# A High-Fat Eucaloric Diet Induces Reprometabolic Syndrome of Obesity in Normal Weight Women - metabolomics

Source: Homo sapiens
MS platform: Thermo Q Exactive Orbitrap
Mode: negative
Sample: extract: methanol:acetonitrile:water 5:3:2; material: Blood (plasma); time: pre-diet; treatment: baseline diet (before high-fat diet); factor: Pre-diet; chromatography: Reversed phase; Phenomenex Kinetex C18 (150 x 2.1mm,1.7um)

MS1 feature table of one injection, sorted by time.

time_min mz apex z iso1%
0.70 101.932 2.2e4 - -
0.70 155.865 2.1e4 - -
0.70 138.986 2.7e4 - -
0.73 108.995 3.7e5 - -
0.73 212.020 3.9e4 - -
0.73 154.927 3.4e4 - -
0.73 79.029 3.1e4 - -
0.73 383.987 2.5e4 - -
0.73 215.010 2.5e4 - -
0.73 196.894 2.4e4 - -
0.73 361.959 2.1e4 - -
0.73 183.077 1.9e4 - -
0.73 213.879 1.9e4 - -
0.73 94.040 1.6e4 - -
0.73 92.032 1.6e4 - -
0.73 344.017 1.4e4 - -
0.73 117.003 1.4e4 - -
0.73 344.956 1.4e4 - -
0.73 330.919 1.3e4 - -
0.73 276.932 1.1e4 - -
0.74 85.039 1.7e5 - -
0.74 115.919 1.7e5 - -
0.74 176.043 8.6e4 - -
0.74 161.893 7.5e4 - -
0.74 160.061 4.5e4 - -
0.74 325.982 3.7e4 - -
0.74 198.954 3.5e4 - -
0.74 403.960 3.2e4 - -
0.74 316.890 2.9e4 - -
0.74 99.055 2.8e4 - -
0.74 369.983 2.6e4 - -
0.74 156.066 2.6e4 - -
0.74 461.965 2.5e4 - -
0.74 118.950 2.2e4 - -
0.74 76.957 2.2e4 - -
0.74 404.968 2.0e4 - -
0.74 174.076 1.9e4 - -
0.74 401.954 1.8e4 - -
0.74 144.974 1.8e4 - -
0.74 108.055 1.8e4 - -
0.74 110.071 1.7e4 - -
0.74 351.013 1.5e4 - -
0.74 110.992 1.5e4 - -
0.74 238.913 1.5e4 - -
0.74 194.981 1.5e4 - -
0.74 88.976 1.5e4 - -
0.74 368.986 1.4e4 - -
0.74 172.000 1.3e4 - -
0.74 150.001 1.1e4 - -
0.74 96.976 1.2e5 - -
0.74 148.988 6.2e4 - -
0.74 74.960 4.6e4 - -
0.74 186.973 3.9e4 - -
0.74 149.046 1.9e4 - -
0.74 122.032 1.5e4 - -
0.74 185.154 1.5e4 - -
0.75 443.920 1.5e4 - -
0.75 258.921 1.3e4 - -
0.76 217.854 3.4e4 - -
0.76 184.072 1.7e4 - -
0.76 116.923 3.3e4 - -
0.76 142.061 1.6e4 - -
0.76 273.891 1.5e4 - -
0.76 173.998 1.4e4 - -
0.77 195.905 2.1e5 1 8
0.77 132.922 1.8e5 - -
0.77 216.853 1.4e5 - -
0.77 174.946 1.1e5 - -
0.77 196.902 4.1e4 - -
0.77 94.976 2.8e4 - -
0.77 168.910 2.1e4 - -
0.77 138.889 1.8e4 - -
0.77 214.859 1.8e4 - -
0.77 214.939 1.7e4 - -
0.77 222.976 1.7e4 - -
0.77 134.959 1.5e4 - -
0.77 130.094 1.4e4 - -
0.77 145.032 1.2e4 - -
0.77 130.928 1.1e4 - -
0.78 192.911 7.2e4 - -
0.78 294.831 5.1e4 - -
0.78 210.900 2.2e4 - -
0.78 200.858 1.7e4 - -
0.78 78.965 1.1e4 - -
0.78 270.943 1.1e4 - -
0.79 296.032 1.8e4 - -
0.80 133.922 2.3e4 - -
0.80 250.031 1.8e4 - -
0.82 168.077 1.8e5 1 8
0.82 96.976 1.3e5 - -
0.82 226.075 4.4e4 - -
0.82 130.956 4.4e4 - -
0.82 116.923 4.2e4 - -
0.82 130.081 2.3e4 - -
0.82 127.977 1.4e4 - -
0.82 100.925 1.2e4 - -
0.83 130.082 2.1e4 - -
0.83 161.011 1.8e4 - -
0.83 176.894 1.3e4 - -
0.83 248.057 1.2e4 - -
0.84 116.961 2.0e4 - -
0.87 117.931 1.2e4 - -
0.89 132.953 1.6e4 - -
0.90 174.886 2.9e4 - -
0.90 295.831 1.6e4 - -
0.92 212.002 3.4e5 1 8
0.92 130.065 1.5e4 - -
0.92 100.998 1.6e5 - -
0.93 174.055 3.7e4 - -
0.95 256.846 1.8e4 - -
0.95 131.035 1.2e4 - -
0.95 166.993 1.1e4 - -
0.95 116.961 2.5e4 - -
0.95 230.916 1.8e4 - -
0.96 99.990 2.7e4 - -
0.96 80.000 1.4e4 - -
0.97 237.871 4.7e4 - -
0.97 144.922 3.6e4 - -
0.97 196.885 2.6e4 - -
0.97 159.040 2.4e4 - -
0.97 157.024 1.7e4 - -
0.97 164.956 1.6e4 - -
0.97 77.968 1.6e4 - -
0.97 172.993 1.5e4 - -
0.97 187.874 1.5e4 - -
0.97 340.796 1.4e4 - -
0.97 242.911 1.2e4 - -
0.97 172.949 1.2e4 - -
0.97 172.965 1.1e4 - -
1.00 177.967 2.3e4 - -
1.00 153.018 2.0e4 - -
1.01 203.001 1.0e5 - -
1.01 123.030 1.5e4 - -
1.01 168.988 1.5e4 - -
1.01 166.025 1.4e4 - -
1.01 176.949 1.4e4 - -
1.01 223.083 1.4e4 - -
1.01 192.077 1.4e4 - -
1.01 270.943 1.3e4 - -
1.01 198.051 1.2e4 - -
1.01 172.965 1.1e4 - -
1.02 115.014 6.3e4 - -
1.02 141.985 3.7e4 - -
1.02 107.043 3.0e4 - -
1.02 67.029 2.2e4 - -
1.02 154.935 2.2e4 - -
1.02 171.040 2.1e4 - -
1.02 81.044 2.0e4 - -
1.02 145.024 1.8e4 - -
1.02 123.038 1.4e4 - -
1.02 196.072 1.4e4 - -
1.02 89.013 1.4e4 - -
1.02 122.032 1.1e4 - -
1.03 92.032 1.7e4 - -
1.03 173.046 1.5e4 - -
1.03 87.027 1.6e4 - -
1.03 125.023 1.2e4 - -
1.05 88.003 8.7e4 - -
1.05 118.931 6.8e4 - -
1.05 84.019 4.0e4 - -
1.05 116.024 3.4e4 - -
1.05 69.016 2.8e4 - -
1.05 142.982 2.6e4 - -
1.05 84.021 2.2e4 - -
1.05 83.026 2.2e4 - -
1.05 108.027 1.6e4 - -
1.05 159.067 1.3e4 - -
1.05 166.957 1.2e4 - -
1.05 188.939 1.1e4 - -
1.05 96.983 3.8e4 - -
1.05 104.024 3.4e4 - -
1.05 107.035 3.0e4 - -
1.05 131.035 2.1e4 - -
1.05 94.040 1.9e4 - -
1.05 147.030 1.5e4 - -
1.05 125.054 1.2e4 - -
1.05 124.998 1.1e4 - -
1.08 137.046 3.0e4 - -
1.08 94.003 2.5e4 - -
1.08 274.883 1.9e4 - -
1.08 141.029 7.9e4 - -
1.08 165.041 4.8e4 - -
1.08 153.030 4.2e4 - -
1.08 126.018 4.1e4 - -
1.08 168.041 3.9e4 - -
1.08 239.871 2.9e4 - -
1.08 180.041 2.7e4 - -
1.08 197.903 2.5e4 - -
1.08 167.057 2.4e4 - -
1.08 160.051 2.4e4 - -
1.08 167.046 2.3e4 - -
1.08 271.941 2.1e4 - -
1.08 236.971 2.1e4 - -
1.08 134.046 1.9e4 - -
1.08 205.073 1.9e4 - -
1.08 177.077 1.8e4 - -
1.08 163.952 1.7e4 - -
1.08 132.019 1.7e4 - -
1.08 207.942 1.5e4 - -
1.08 159.102 1.5e4 - -
1.08 221.068 1.4e4 - -
1.08 187.062 1.4e4 - -
1.08 177.041 1.4e4 - -
1.08 165.018 1.3e4 - -
1.08 171.066 1.3e4 - -
1.08 222.955 1.3e4 - -
1.08 195.052 1.2e4 - -
1.08 207.052 1.2e4 - -
1.08 234.898 1.2e4 - -
1.09 210.921 1.9e4 - -
1.09 129.066 1.2e4 - -
1.10 97.003 5.1e4 - -
1.10 191.057 2.3e4 - -
1.10 144.040 1.8e4 - -
1.10 153.041 1.6e4 - -
1.10 126.038 1.5e4 - -
1.10 176.046 1.4e4 - -
1.10 239.078 1.4e4 - -
1.10 128.003 1.2e4 - -
1.11 124.014 3.8e4 - -
1.11 109.003 2.4e4 - -
1.12 93.008 6.7e4 - -
1.12 83.032 1.5e4 - -
1.12 186.051 1.3e4 - -
1.12 111.044 1.3e4 - -
1.12 181.072 1.2e4 - -
1.12 113.071 2.3e4 - -
1.12 157.005 2.3e4 - -
1.12 198.051 1.2e4 - -
1.12 172.964 1.1e4 - -
1.13 210.931 1.2e4 - -
1.13 142.013 1.2e4 - -
1.15 139.014 3.0e4 - -
1.15 232.059 2.8e4 - -
1.15 204.063 2.4e4 - -
1.15 154.025 2.1e4 - -
1.15 260.060 2.0e4 - -
1.15 140.034 2.0e4 - -
1.15 131.035 1.8e4 - -
1.15 121.003 1.4e4 - -
1.15 138.018 1.4e4 - -
1.15 141.091 1.2e4 - -
1.16 114.933 3.5e5 - -
1.16 154.946 2.4e5 - -
1.16 118.926 2.0e5 - -
1.16 173.957 2.0e5 1 14
1.16 174.954 1.7e5 - -
1.16 232.925 8.4e4 - -
1.16 232.979 8.3e4 - -
1.16 158.938 6.0e4 - -
1.16 240.871 6.0e4 - -
1.16 156.998 5.1e4 - -
1.16 127.014 5.0e4 - -
1.16 243.909 4.6e4 - -
1.16 235.973 4.4e4 - -
1.16 238.870 4.3e4 - -
1.16 234.872 4.0e4 - -
1.16 220.960 3.9e4 - -
1.16 122.974 3.5e4 - -
1.16 234.920 3.4e4 - -
1.16 221.958 3.4e4 - -
1.16 156.040 3.2e4 - -
1.16 208.934 2.8e4 - -
1.16 242.873 2.5e4 - -
1.16 160.938 2.4e4 - -
1.16 126.055 2.1e4 - -
1.16 206.944 2.0e4 - -
1.16 161.913 1.9e4 - -
1.16 208.961 1.7e4 - -
1.16 290.894 1.6e4 - -
1.16 189.077 1.6e4 - -
1.16 233.924 1.3e4 - -
1.16 282.042 1.3e4 - -
1.16 186.999 1.2e4 - -
1.16 162.934 1.2e4 - -
1.16 180.077 1.2e4 - -
1.16 144.056 1.1e4 - -
1.16 219.963 1.1e4 - -
1.17 90.018 8.3e4 - -
1.17 147.044 2.3e4 - -
1.17 114.038 2.2e4 - -
1.17 275.881 1.9e4 - -
1.17 293.892 1.6e4 - -
1.17 156.943 2.1e4 - -
1.17 176.046 1.3e4 - -
1.19 345.001 2.4e4 - -
1.19 189.010 1.7e4 - -
1.20 214.072 1.7e4 - -
1.23 131.035 1.5e4 - -
1.23 124.003 1.2e4 - -
1.23 100.003 1.0e5 - -
1.23 257.925 4.3e4 - -
1.23 114.030 3.1e4 - -
1.23 118.941 3.0e4 - -
1.23 237.007 2.6e4 - -
1.23 118.013 2.3e4 - -
1.23 188.006 2.2e4 - -
1.23 104.017 1.7e4 - -
1.23 147.067 1.4e4 - -
1.23 93.000 1.4e4 - -
1.23 85.998 1.3e4 - -
1.23 89.034 1.2e4 - -
1.23 169.086 1.1e4 - -
1.24 85.003 3.7e5 1 3
1.24 76.969 2.5e5 - -
1.24 95.979 2.1e5 - -
1.24 96.976 1.4e5 - -
1.24 112.003 4.9e4 - -
1.24 107.049 4.3e4 - -
1.24 156.004 3.1e4 - -
1.24 130.013 2.7e4 - -
1.24 211.919 1.8e4 - -
1.24 292.892 1.7e4 - -
1.24 126.904 1.7e4 - -
1.24 136.936 1.6e4 - -
1.24 158.056 1.4e4 - -
1.24 117.932 1.3e4 - -
1.24 127.977 1.2e4 - -
1.24 190.928 1.1e4 - -
1.25 79.956 1.9e4 - -
1.25 110.974 1.8e4 - -
1.25 106.013 2.2e4 - -
1.25 109.014 1.2e4 - -
1.25 233.978 1.1e4 - -
1.26 155.946 3.1e4 - -
1.27 310.902 2.9e4 - -
1.27 134.896 1.8e4 - -
1.27 172.965 1.4e4 - -
1.27 198.051 1.3e4 - -
1.27 210.900 1.2e4 - -
1.27 116.893 1.2e4 - -
1.28 207.077 1.3e4 - -
1.28 131.035 2.0e4 - -
1.29 66.008 2.4e4 - -
1.29 80.000 1.7e4 - -
1.30 162.030 1.8e4 - -
1.31 169.908 3.6e4 - -
1.31 136.014 2.0e4 - -
1.31 274.897 1.2e4 - -
1.31 149.060 1.2e4 - -
1.31 116.934 1.2e4 - -
1.31 214.859 1.2e4 - -
1.32 214.939 1.3e4 - -
1.36 116.923 4.5e4 - -
1.36 195.052 1.1e4 - -
1.37 272.883 6.6e4 - -
1.37 116.924 4.3e4 - -
1.37 115.001 1.5e4 - -
1.37 185.118 1.3e4 - -
1.37 124.998 1.2e4 - -
1.37 273.883 1.6e4 - -
1.37 345.002 1.3e4 - -
1.38 116.961 2.5e4 - -
1.39 136.969 1.8e4 - -
1.40 194.939 1.5e5 - -
1.40 254.961 7.8e4 - -
1.40 156.920 7.1e4 - -
1.40 152.938 5.7e4 - -
1.40 138.909 5.0e4 - -
1.40 174.920 2.5e4 - -
1.40 300.912 2.4e4 - -
1.40 254.907 2.4e4 - -
1.40 94.983 1.9e4 - -
1.40 195.939 1.5e4 - -
1.40 234.898 1.4e4 - -
1.40 236.912 1.4e4 - -
1.40 196.936 1.2e4 - -
1.40 156.954 1.6e5 - -
1.40 100.984 1.3e5 - -
1.40 200.944 5.0e4 - -
1.40 178.962 4.7e4 - -
1.40 180.925 4.1e4 - -
1.40 222.927 4.0e4 - -
1.40 234.932 3.4e4 - -
1.40 166.957 3.0e4 - -
1.40 244.875 2.7e4 - -
1.40 314.928 1.4e4 - -
1.40 140.977 1.3e4 - -
1.41 162.959 2.3e5 - -
1.41 228.932 1.4e5 - -
1.41 188.939 9.3e4 - -
1.41 178.902 5.9e4 - -
1.41 168.972 4.9e4 - -
1.41 294.904 4.6e4 - -
1.41 270.943 4.1e4 - -
1.41 122.966 4.1e4 - -
1.41 262.928 3.7e4 - -
1.41 220.913 2.2e4 - -
1.41 276.943 2.0e4 - -
1.41 334.897 2.0e4 - -
1.41 268.925 1.9e4 - -
1.41 164.977 1.7e4 - -
1.41 241.945 1.5e4 - -
1.41 202.960 1.4e4 - -
1.41 118.950 1.4e4 - -
1.41 200.910 1.1e4 - -
1.42 190.954 3.5e5 - -
1.42 184.949 2.6e5 - -
1.42 240.945 1.3e5 - -
1.42 256.927 1.1e5 - -
